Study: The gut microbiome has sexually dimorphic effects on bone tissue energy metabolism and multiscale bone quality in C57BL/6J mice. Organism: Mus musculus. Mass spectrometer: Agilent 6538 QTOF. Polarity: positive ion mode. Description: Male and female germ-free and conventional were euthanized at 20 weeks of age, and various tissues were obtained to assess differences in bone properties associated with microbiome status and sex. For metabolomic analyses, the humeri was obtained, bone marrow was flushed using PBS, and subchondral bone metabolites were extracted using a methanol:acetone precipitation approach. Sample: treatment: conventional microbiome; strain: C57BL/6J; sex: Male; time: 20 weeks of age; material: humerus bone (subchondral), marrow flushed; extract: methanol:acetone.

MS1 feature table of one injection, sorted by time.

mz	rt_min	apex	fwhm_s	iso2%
604.318	3.86	6.0e3	11	-
588.343	3.86	5.8e3	11	-
694.448	3.86	5.0e3	5	-
103.036	3.89	9.4e3	22	-
687.263	3.91	1.1e4	10	-
184.089	3.91	1.0e4	15	-
671.292	3.91	8.8e3	10	-
122.923	3.91	8.0e3	11	-
629.715	3.91	4.6e3	7	-
266.835	3.91	3.6e3	10	-
123.135	3.91	3.5e3	10	-
681.323	3.93	1.2e4	8	-
697.292	3.93	1.1e4	10	-
248.866	3.93	7.2e3	11	-
264.839	3.93	7.2e3	14	-
689.261	3.93	4.9e3	7	-
212.140	3.93	4.9e3	14	-
618.343	3.95	9.5e3	11	-
342.070	3.95	8.0e3	5	-
306.072	3.95	4.7e3	8	-
225.985	3.95	4.2e3	5	-
626.324	3.98	6.5e3	7	-
192.121	4.02	1.1e4	25	-
317.023	4.04	1.2e4	12	-
294.221	4.04	1.1e4	16	-
426.064	4.04	1.1e4	15	-
442.039	4.04	1.1e4	11	-
165.971	4.09	1.2e4	7	-
779.118	4.09	1.2e4	7	-
529.094	4.09	1.2e4	7	-
108.008	4.09	1.1e4	20	-
813.019	4.09	1.1e4	7	-
507.112	4.09	1.0e4	5	-
835.001	4.09	9.9e3	7	-
848.978	4.09	8.1e3	7	-
892.944	4.09	7.6e3	19	-
128.014	4.11	1.0e4	7	-
870.962	4.11	7.6e3	7	-
839.016	4.14	1.2e4	8	-
310.971	4.14	1.2e4	14	-
